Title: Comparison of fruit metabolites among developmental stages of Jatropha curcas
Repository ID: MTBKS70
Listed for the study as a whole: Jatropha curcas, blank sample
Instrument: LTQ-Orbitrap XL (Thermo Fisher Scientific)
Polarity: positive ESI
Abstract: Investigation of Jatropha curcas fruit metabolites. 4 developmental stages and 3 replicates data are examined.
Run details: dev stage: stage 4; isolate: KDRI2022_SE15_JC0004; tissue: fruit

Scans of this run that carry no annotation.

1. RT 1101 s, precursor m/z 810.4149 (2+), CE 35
{"ions": {"680.138": 53,"681.002": 12,"723.127": 11,"736.680": 100,"737.436": 21,"788.164": 15,"801.778": 32,"802.510": 30,"1164.432": 14,"1165.465": 17}}

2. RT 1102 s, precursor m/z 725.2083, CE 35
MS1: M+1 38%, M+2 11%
{"ions": {"289.021": 28,"291.058": 14,"417.025": 18,"427.084": 30,"434.977": 40,"452.975": 21,"555.014": 12,"573.013": 27,"578.891": 100,"598.817": 17}}

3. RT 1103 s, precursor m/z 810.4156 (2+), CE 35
{"ions": {"679.879": 48,"680.520": 35,"722.611": 17,"736.338": 78,"737.066": 100,"788.089": 23,"802.014": 38,"1065.418": 12,"1164.424": 28,"1165.478": 13}}

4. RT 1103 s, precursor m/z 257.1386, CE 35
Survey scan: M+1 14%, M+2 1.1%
{"ions": {"133.045": 30,"137.056": 36,"165.110": 56,"183.050": 100,"189.123": 3,"203.168": 5,"209.050": 4,"221.151": 21,"224.994": 6,"239.049": 29}}

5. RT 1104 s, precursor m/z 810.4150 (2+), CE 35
{"ions": {"666.069": 19,"679.837": 50,"680.584": 54,"722.401": 12,"736.249": 84,"737.120": 100,"788.173": 25,"801.782": 29,"1164.485": 33,"1165.427": 19}}

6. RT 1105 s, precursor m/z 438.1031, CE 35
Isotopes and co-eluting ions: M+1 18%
{"ions": {"250.069": 13,"268.090": 100,"269.201": 2,"419.467": 3,"420.150": 6}}

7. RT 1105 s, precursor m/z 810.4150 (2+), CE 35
{"ions": {"679.857": 24,"680.548": 41,"722.732": 13,"736.674": 100,"737.462": 23,"788.195": 14,"801.799": 30,"802.451": 33,"1164.461": 16,"1165.521": 17}}

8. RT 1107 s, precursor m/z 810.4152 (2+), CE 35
{"ions": {"666.015": 12,"679.782": 28,"680.576": 35,"722.642": 15,"736.569": 100,"737.536": 21,"801.740": 16,"1065.500": 9,"1164.456": 17,"1165.484": 12}}

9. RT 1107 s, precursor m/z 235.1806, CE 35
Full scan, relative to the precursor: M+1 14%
{"ions": {"86.082": 100,"87.076": 56,"166.189": 8}}

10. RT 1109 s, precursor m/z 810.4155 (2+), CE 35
{"ions": {"666.148": 28,"679.836": 62,"680.515": 45,"736.305": 98,"736.976": 100,"787.879": 18,"801.828": 65,"1164.469": 41,"1165.458": 22,"1221.475": 17}}

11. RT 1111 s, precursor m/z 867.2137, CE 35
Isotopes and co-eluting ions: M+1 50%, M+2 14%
{"ions": {"397.072": 26,"407.182": 34,"409.106": 31,"425.027": 31,"437.151": 19,"559.059": 26,"576.861": 100,"578.935": 44,"697.145": 36,"714.949": 42}}

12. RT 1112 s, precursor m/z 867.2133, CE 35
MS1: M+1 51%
{"ions": {"397.022": 27,"407.063": 39,"409.152": 35,"424.987": 36,"437.054": 22,"558.952": 32,"576.994": 100,"579.057": 48,"696.998": 41,"714.952": 38}}

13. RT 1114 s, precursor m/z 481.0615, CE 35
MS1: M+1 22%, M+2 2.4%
{"ions": {"235.018": 8,"263.072": 5,"273.145": 4,"290.964": 6,"318.962": 5,"337.027": 57,"379.132": 3,"416.957": 3,"445.125": 9,"462.990": 100}}

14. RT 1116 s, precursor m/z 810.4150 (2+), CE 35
{"ions": {"666.039": 19,"679.767": 45,"680.532": 40,"736.354": 100,"737.021": 69,"788.045": 23,"801.774": 61,"802.548": 16,"1164.457": 32,"1165.502": 19}}

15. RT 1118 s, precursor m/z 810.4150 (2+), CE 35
{"ions": {"665.995": 23,"679.727": 45,"680.472": 59,"722.554": 18,"736.297": 100,"737.059": 96,"788.461": 15,"801.629": 26,"1164.407": 32,"1165.495": 18}}

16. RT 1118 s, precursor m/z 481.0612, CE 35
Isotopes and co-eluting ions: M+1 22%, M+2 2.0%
{"ions": {"235.117": 10,"263.011": 6,"273.046": 4,"290.991": 7,"319.070": 4,"336.989": 57,"379.068": 6,"416.966": 4,"445.031": 10,"463.051": 100}}

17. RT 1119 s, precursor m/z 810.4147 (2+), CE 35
{"ions": {"666.084": 14,"680.057": 49,"681.029": 10,"722.607": 11,"736.572": 100,"737.546": 23,"788.051": 18,"802.002": 16,"1164.391": 22,"1165.475": 11}}

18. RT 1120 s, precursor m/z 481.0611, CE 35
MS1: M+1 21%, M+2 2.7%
{"ions": {"235.005": 10,"262.956": 5,"273.039": 4,"290.928": 7,"319.091": 6,"337.034": 55,"379.066": 4,"417.073": 4,"445.008": 10,"463.039": 100}}

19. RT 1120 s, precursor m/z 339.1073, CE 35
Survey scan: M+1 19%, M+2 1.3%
{"ions": {"147.085": 100}}

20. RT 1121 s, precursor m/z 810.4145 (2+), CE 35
{"ions": {"666.076": 11,"680.041": 46,"681.048": 10,"722.595": 11,"736.564": 100,"737.568": 22,"788.696": 10,"801.893": 28,"1164.413": 19,"1165.495": 11}}

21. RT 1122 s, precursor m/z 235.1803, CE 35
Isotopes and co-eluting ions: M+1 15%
{"ions": {"86.066": 100,"87.074": 54,"166.056": 8}}

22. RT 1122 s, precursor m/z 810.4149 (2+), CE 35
{"ions": {"666.122": 15,"680.042": 51,"722.622": 14,"736.573": 100,"737.384": 15,"787.942": 12,"788.605": 9,"801.772": 14,"1164.499": 20,"1165.510": 11}}

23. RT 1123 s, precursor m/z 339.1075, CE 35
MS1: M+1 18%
{"ions": {"119.066": 2,"147.043": 100}}

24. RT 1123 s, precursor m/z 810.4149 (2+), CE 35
{"ions": {"666.125": 14,"680.080": 50,"681.028": 10,"722.586": 13,"736.564": 100,"737.522": 22,"788.076": 17,"801.740": 25,"1164.402": 18,"1165.535": 12}}

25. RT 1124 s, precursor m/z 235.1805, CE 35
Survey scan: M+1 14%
{"ions": {"86.049": 100,"87.057": 57,"166.095": 8}}

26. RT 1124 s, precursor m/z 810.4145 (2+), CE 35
{"ions": {"666.026": 20,"680.043": 72,"680.899": 11,"722.570": 18,"736.340": 100,"737.144": 87,"788.126": 26,"801.707": 14,"1164.427": 29,"1165.444": 15}}

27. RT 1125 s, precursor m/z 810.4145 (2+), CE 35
{"ions": {"666.068": 12,"680.054": 47,"681.058": 10,"722.675": 11,"736.562": 100,"737.540": 25,"787.756": 9,"801.779": 25,"1164.411": 19,"1165.439": 12}}

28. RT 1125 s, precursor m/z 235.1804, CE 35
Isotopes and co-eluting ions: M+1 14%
{"ions": {"86.045": 100,"87.100": 6}}

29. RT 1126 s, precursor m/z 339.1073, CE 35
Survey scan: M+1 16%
{"ions": {"119.067": 3,"147.031": 100,"321.180": 5}}

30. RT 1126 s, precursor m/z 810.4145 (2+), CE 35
{"ions": {"666.272": 24,"680.033": 79,"681.074": 17,"736.365": 100,"737.050": 78,"788.060": 21,"801.679": 19,"1164.411": 31,"1165.512": 14,"1221.448": 14}}

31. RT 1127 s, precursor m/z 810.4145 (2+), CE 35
{"ions": {"679.847": 50,"680.684": 50,"722.652": 17,"736.321": 81,"737.026": 100,"787.783": 15,"801.788": 38,"1065.412": 14,"1164.376": 28,"1165.441": 20}}

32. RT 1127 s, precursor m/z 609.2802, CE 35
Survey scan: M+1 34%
{"ions": {"195.052": 17,"365.211": 10,"366.244": 12,"397.180": 54,"398.263": 100,"436.363": 10,"437.198": 11,"448.206": 72,"449.241": 96,"578.307": 35}}

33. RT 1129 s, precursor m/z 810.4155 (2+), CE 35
{"ions": {"666.098": 20,"679.776": 46,"680.488": 42,"722.598": 22,"736.368": 100,"737.073": 89,"787.845": 17,"801.892": 51,"1164.420": 30,"1165.521": 21}}

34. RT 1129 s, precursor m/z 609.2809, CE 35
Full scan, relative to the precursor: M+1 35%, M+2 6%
{"ions": {"195.013": 20,"366.245": 12,"368.216": 10,"369.243": 10,"397.230": 64,"398.262": 100,"437.132": 12,"448.187": 77,"449.238": 91,"578.309": 35}}

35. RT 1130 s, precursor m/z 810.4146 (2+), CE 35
{"ions": {"666.041": 15,"679.769": 28,"680.387": 20,"722.601": 14,"736.556": 100,"737.535": 21,"788.076": 16,"801.912": 13,"1164.438": 17,"1165.426": 11}}

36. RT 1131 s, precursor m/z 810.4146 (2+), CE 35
{"ions": {"666.021": 13,"679.782": 26,"680.582": 34,"722.619": 11,"736.582": 100,"737.436": 17,"788.091": 17,"801.813": 24,"1164.372": 19,"1165.440": 13}}

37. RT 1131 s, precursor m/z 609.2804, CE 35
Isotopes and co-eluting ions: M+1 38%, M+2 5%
{"ions": {"195.045": 15,"236.125": 7,"366.310": 14,"369.194": 9,"397.246": 60,"398.257": 100,"437.159": 11,"448.211": 57,"449.293": 100,"578.220": 36}}

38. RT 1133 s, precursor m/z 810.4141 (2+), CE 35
{"ions": {"666.108": 12,"680.062": 47,"681.124": 10,"722.666": 11,"736.632": 100,"737.464": 12,"788.087": 17,"801.997": 24,"1164.416": 16,"1165.449": 12}}

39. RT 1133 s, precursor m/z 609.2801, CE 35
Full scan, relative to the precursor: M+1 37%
{"ions": {"195.025": 19,"366.344": 14,"369.294": 12,"397.255": 76,"398.278": 100,"436.164": 12,"437.288": 13,"448.249": 73,"449.196": 99,"578.249": 35}}

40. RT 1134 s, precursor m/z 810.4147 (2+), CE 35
{"ions": {"666.527": 10,"680.083": 53,"681.004": 11,"722.562": 10,"736.546": 100,"737.551": 22,"788.059": 16,"801.969": 15,"1164.393": 20,"1165.492": 12}}

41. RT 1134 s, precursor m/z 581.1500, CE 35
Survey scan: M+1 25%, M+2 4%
{"ions": {"461.089": 10,"473.084": 8,"485.092": 7,"497.075": 6,"515.071": 18,"516.189": 5,"527.079": 9,"545.118": 19,"563.027": 100,"564.153": 19}}

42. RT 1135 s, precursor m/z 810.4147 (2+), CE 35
{"ions": {"666.117": 14,"680.052": 47,"681.053": 12,"723.035": 9,"736.598": 100,"737.560": 22,"788.076": 16,"802.136": 22,"1164.385": 20,"1165.541": 13}}

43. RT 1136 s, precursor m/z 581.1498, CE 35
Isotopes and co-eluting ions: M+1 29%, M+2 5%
{"ions": {"443.110": 5,"461.148": 10,"473.058": 9,"485.104": 7,"497.108": 6,"515.055": 18,"527.130": 10,"545.080": 20,"563.062": 100,"564.158": 19}}

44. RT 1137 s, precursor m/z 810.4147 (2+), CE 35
{"ions": {"680.070": 52,"681.068": 14,"723.075": 11,"736.583": 100,"737.544": 20,"788.063": 17,"801.771": 27,"1164.483": 20,"1165.508": 11,"1221.561": 10}}

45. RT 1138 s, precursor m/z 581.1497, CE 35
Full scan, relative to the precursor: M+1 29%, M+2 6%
{"ions": {"443.068": 9,"461.093": 11,"473.072": 8,"497.107": 7,"515.065": 21,"527.048": 14,"545.005": 24,"546.161": 8,"563.034": 100,"564.058": 22}}

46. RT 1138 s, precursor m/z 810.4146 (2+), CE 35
{"ions": {"666.098": 20,"679.812": 42,"680.506": 48,"722.676": 17,"736.361": 100,"737.030": 77,"788.015": 21,"801.727": 18,"1164.467": 27,"1165.475": 18}}

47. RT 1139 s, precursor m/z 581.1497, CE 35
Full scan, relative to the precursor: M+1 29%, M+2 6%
{"ions": {"443.302": 5,"444.132": 16,"462.187": 8,"474.253": 5,"486.059": 6,"498.093": 10,"516.207": 18,"528.049": 25,"546.023": 41,"564.011": 100}}

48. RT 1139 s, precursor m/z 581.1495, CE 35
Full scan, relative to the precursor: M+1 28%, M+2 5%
{"ions": {"443.100": 26,"461.121": 9,"497.115": 10,"515.068": 19,"527.034": 26,"528.111": 7,"545.039": 43,"546.042": 11,"563.045": 100,"564.042": 21}}

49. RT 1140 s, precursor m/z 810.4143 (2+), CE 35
{"ions": {"666.120": 20,"680.190": 87,"722.344": 11,"723.115": 17,"736.352": 100,"737.129": 86,"788.262": 30,"801.863": 25,"1164.456": 32,"1165.478": 18}}

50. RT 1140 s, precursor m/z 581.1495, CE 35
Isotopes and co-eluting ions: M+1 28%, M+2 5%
{"ions": {"426.138": 6,"443.068": 7,"444.167": 34,"462.135": 6,"474.065": 5,"498.174": 13,"516.236": 18,"528.091": 42,"546.073": 62,"564.051": 100}}

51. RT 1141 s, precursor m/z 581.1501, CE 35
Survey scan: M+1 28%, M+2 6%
{"ions": {"443.043": 39,"444.134": 11,"497.105": 12,"515.055": 19,"527.033": 38,"528.097": 11,"544.987": 58,"546.101": 14,"563.020": 100,"564.052": 20}}

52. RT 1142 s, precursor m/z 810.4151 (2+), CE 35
{"ions": {"666.570": 12,"680.103": 75,"681.121": 12,"736.345": 100,"737.218": 86,"787.799": 15,"788.486": 14,"801.745": 17,"1164.453": 26,"1165.461": 15}}

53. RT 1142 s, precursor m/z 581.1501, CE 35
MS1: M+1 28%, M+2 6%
{"ions": {"426.185": 7,"443.243": 10,"444.141": 39,"462.160": 6,"498.143": 14,"516.050": 22,"528.067": 51,"545.571": 9,"546.198": 60,"564.035": 100}}

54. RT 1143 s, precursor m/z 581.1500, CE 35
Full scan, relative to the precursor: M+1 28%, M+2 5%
{"ions": {"443.079": 42,"444.126": 11,"497.095": 12,"515.072": 18,"527.133": 43,"528.237": 11,"545.075": 62,"546.148": 16,"563.075": 100,"564.073": 20}}

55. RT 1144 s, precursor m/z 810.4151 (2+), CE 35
{"ions": {"666.079": 15,"679.858": 40,"680.545": 22,"722.648": 16,"736.553": 100,"737.409": 12,"788.046": 17,"801.908": 48,"1164.426": 23,"1165.508": 12}}

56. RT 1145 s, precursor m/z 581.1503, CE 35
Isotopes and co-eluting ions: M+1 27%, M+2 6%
{"ions": {"443.117": 40,"444.097": 10,"497.091": 12,"515.065": 20,"527.050": 41,"528.103": 11,"545.063": 67,"546.088": 16,"563.063": 100,"564.090": 20}}

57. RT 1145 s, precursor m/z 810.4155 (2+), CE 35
{"ions": {"665.799": 14,"679.764": 48,"680.459": 49,"722.374": 14,"736.348": 100,"737.019": 71,"801.743": 51,"802.440": 20,"1164.513": 31,"1165.546": 17}}

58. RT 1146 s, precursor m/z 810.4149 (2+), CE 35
{"ions": {"666.039": 20,"680.019": 72,"681.096": 17,"722.612": 21,"736.318": 85,"737.091": 100,"788.131": 27,"801.746": 24,"1164.471": 27,"1165.485": 19}}

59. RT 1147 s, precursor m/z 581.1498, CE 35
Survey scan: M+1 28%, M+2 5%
{"ions": {"425.086": 7,"443.060": 39,"461.079": 9,"473.058": 7,"485.123": 4,"497.148": 12,"515.052": 22,"527.085": 38,"545.051": 56,"562.986": 100}}

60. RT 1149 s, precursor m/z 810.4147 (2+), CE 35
{"ions": {"666.515": 9,"679.799": 30,"680.600": 34,"722.558": 11,"736.547": 100,"737.546": 22,"788.072": 16,"802.013": 12,"1164.460": 20,"1165.476": 10}}

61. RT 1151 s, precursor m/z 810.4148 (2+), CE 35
{"ions": {"666.094": 27,"680.032": 90,"722.614": 21,"736.324": 100,"736.933": 89,"788.122": 31,"801.771": 56,"802.461": 18,"1164.464": 40,"1165.527": 16}}

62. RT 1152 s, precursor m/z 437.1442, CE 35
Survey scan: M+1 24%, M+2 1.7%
{"ions": {"267.101": 28,"273.155": 5,"285.051": 100,"291.110": 22,"315.007": 9,"333.079": 6,"357.118": 12,"383.083": 6,"400.967": 17,"418.975": 43}}

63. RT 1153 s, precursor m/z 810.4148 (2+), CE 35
{"ions": {"666.125": 16,"679.876": 38,"680.519": 24,"722.594": 17,"736.549": 100,"737.460": 9,"801.912": 45,"1065.494": 10,"1164.461": 21,"1165.552": 15}}

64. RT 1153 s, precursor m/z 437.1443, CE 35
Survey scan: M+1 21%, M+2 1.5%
{"ions": {"267.065": 30,"273.173": 5,"285.068": 100,"291.131": 23,"315.009": 9,"333.016": 8,"357.031": 13,"383.048": 5,"401.099": 15,"418.972": 42}}

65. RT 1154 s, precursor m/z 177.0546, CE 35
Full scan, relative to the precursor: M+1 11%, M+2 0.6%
{"ions": {"134.909": 12,"144.984": 100,"145.989": 9}}

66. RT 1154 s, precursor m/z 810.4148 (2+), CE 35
{"ions": {"665.989": 23,"679.999": 88,"736.372": 100,"737.013": 74,"787.753": 16,"801.783": 53,"802.462": 19,"1065.403": 15,"1164.383": 36,"1165.513": 20}}

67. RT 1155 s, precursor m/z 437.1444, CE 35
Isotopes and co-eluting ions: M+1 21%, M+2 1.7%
{"ions": {"267.003": 30,"285.046": 100,"291.158": 23,"297.022": 5,"315.060": 10,"333.130": 6,"357.084": 13,"383.074": 5,"401.029": 17,"418.966": 44}}

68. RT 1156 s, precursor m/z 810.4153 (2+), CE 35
{"ions": {"679.872": 39,"680.512": 25,"722.614": 14,"736.554": 100,"737.452": 13,"787.787": 10,"788.480": 10,"801.845": 41,"1164.437": 22,"1165.499": 13}}

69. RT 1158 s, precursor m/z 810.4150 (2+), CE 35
{"ions": {"666.048": 12,"680.052": 48,"681.022": 10,"722.662": 13,"736.531": 100,"737.511": 21,"788.593": 10,"801.723": 13,"1164.383": 19,"1165.459": 11}}

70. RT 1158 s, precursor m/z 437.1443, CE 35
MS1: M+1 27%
{"ions": {"223.133": 12,"267.050": 30,"285.060": 100,"291.067": 22,"315.055": 9,"333.022": 7,"357.193": 13,"391.011": 7,"400.994": 15,"419.059": 37}}

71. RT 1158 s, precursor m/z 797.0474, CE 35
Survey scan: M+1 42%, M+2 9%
{"ions": {"275.136": 9,"291.020": 18,"317.052": 46,"335.040": 47,"337.027": 100,"443.100": 22,"461.038": 16,"463.085": 9,"760.939": 10,"778.984": 49}}

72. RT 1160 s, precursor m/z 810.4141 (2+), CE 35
{"ions": {"666.018": 19,"679.780": 46,"680.514": 48,"722.628": 15,"736.286": 97,"737.123": 100,"787.795": 15,"801.782": 22,"1164.404": 28,"1165.490": 21}}

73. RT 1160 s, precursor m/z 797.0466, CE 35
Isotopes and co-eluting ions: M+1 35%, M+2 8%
{"ions": {"290.995": 19,"317.026": 49,"334.996": 47,"336.309": 11,"337.055": 100,"338.059": 12,"443.060": 20,"460.997": 17,"778.871": 39,"779.936": 12}}

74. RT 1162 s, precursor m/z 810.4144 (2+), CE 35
{"ions": {"666.133": 19,"680.196": 85,"722.668": 19,"736.376": 80,"737.004": 100,"788.023": 23,"801.808": 24,"1164.415": 27,"1165.455": 16,"1221.511": 15}}

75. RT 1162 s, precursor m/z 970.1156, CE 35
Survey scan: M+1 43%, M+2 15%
{"ions": {"783.008": 100}}

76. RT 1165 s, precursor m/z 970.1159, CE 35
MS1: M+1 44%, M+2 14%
{"ions": {"782.859": 100}}

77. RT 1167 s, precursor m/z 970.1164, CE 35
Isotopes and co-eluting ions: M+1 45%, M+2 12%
{"ions": {"782.960": 100}}

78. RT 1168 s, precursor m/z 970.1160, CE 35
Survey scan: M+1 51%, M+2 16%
{"ions": {"782.944": 100}}

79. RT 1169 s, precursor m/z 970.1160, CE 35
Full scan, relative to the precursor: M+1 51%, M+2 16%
{"ions": {"782.978": 21,"784.067": 100}}

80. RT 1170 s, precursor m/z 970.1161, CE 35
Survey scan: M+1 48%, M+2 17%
{"ions": {"782.958": 100}}

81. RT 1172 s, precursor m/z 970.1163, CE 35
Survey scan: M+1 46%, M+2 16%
{"ions": {"782.925": 100}}

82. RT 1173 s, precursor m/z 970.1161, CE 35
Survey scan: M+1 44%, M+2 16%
{"ions": {"782.928": 100}}

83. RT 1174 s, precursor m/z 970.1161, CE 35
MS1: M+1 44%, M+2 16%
{"ions": {"783.152": 30,"784.085": 100}}

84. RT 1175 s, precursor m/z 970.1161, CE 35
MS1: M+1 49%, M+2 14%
{"ions": {"782.882": 100}}

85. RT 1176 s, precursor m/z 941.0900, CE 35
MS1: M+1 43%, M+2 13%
{"ions": {"276.969": 31,"303.066": 78,"428.967": 12,"448.919": 13,"458.978": 27,"476.992": 100,"478.044": 18,"603.031": 25,"620.977": 58,"622.025": 12}}

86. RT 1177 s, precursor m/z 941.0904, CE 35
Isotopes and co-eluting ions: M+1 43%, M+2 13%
{"ions": {"277.101": 30,"303.014": 73,"428.997": 14,"448.976": 13,"458.993": 30,"477.027": 100,"478.019": 15,"585.104": 9,"602.938": 24,"621.057": 64}}

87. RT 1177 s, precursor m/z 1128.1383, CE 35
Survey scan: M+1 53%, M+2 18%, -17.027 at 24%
{"ions": {"940.863": 100}}

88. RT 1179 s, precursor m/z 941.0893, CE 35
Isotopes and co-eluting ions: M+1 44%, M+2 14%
{"ions": {"277.023": 29,"303.072": 67,"429.025": 10,"458.993": 25,"476.974": 100,"478.099": 16,"603.043": 22,"621.046": 57,"622.086": 10,"922.817": 10}}

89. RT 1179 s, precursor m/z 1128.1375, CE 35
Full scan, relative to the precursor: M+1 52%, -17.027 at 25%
{"ions": {"940.960": 100,"941.954": 16,"957.860": 2}}

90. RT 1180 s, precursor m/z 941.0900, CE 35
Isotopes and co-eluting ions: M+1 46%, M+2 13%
{"ions": {"277.089": 28,"303.012": 71,"429.071": 17,"448.997": 14,"459.010": 30,"476.999": 100,"478.044": 17,"602.965": 23,"621.038": 65,"622.146": 11}}

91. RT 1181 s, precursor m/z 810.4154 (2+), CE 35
{"ions": {"665.866": 13,"679.820": 43,"680.476": 41,"723.167": 13,"736.346": 74,"737.077": 100,"788.113": 25,"801.750": 19,"1164.451": 30,"1165.510": 17}}

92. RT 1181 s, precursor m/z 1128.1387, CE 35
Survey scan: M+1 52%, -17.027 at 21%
{"ions": {"940.870": 100}}

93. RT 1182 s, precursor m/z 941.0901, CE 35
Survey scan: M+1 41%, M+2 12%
{"ions": {"277.071": 30,"303.025": 71,"429.086": 14,"449.007": 14,"459.052": 26,"477.015": 100,"478.028": 15,"603.019": 24,"621.035": 66,"622.075": 12}}

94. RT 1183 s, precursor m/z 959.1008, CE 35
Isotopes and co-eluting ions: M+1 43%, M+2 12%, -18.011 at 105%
{"ions": {"303.056": 24,"339.010": 22,"449.070": 21,"458.992": 47,"477.013": 100,"478.044": 19,"494.859": 16,"602.914": 27,"621.047": 20,"940.971": 41}}

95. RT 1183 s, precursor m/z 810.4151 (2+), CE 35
{"ions": {"665.898": 16,"679.820": 47,"680.490": 39,"736.389": 100,"736.996": 76,"788.047": 24,"801.791": 55,"1065.412": 17,"1164.445": 33,"1165.482": 18}}

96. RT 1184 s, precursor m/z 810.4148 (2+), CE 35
{"ions": {"666.057": 12,"680.028": 52,"681.048": 10,"722.597": 13,"736.562": 100,"737.525": 22,"787.766": 10,"801.750": 12,"1164.484": 20,"1165.554": 10}}

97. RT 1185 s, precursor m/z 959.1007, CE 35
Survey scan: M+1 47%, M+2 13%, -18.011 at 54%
{"ions": {"303.003": 26,"339.012": 21,"449.045": 22,"459.001": 50,"476.977": 100,"478.053": 18,"494.893": 16,"585.027": 18,"602.962": 32,"941.007": 28}}

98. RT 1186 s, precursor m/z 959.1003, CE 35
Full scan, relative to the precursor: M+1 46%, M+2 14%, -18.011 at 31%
{"ions": {"275.074": 15,"303.118": 24,"339.088": 21,"448.993": 22,"458.999": 49,"477.009": 100,"602.958": 27,"621.006": 14,"922.809": 15,"940.961": 34}}

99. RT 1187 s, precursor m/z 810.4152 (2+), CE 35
{"ions": {"665.860": 16,"680.021": 81,"681.019": 20,"722.591": 23,"736.278": 100,"737.020": 92,"788.091": 26,"801.782": 22,"1164.452": 31,"1165.509": 18}}

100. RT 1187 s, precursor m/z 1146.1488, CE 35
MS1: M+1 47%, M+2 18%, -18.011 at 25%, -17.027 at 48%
{"ions": {"958.920": 100}}
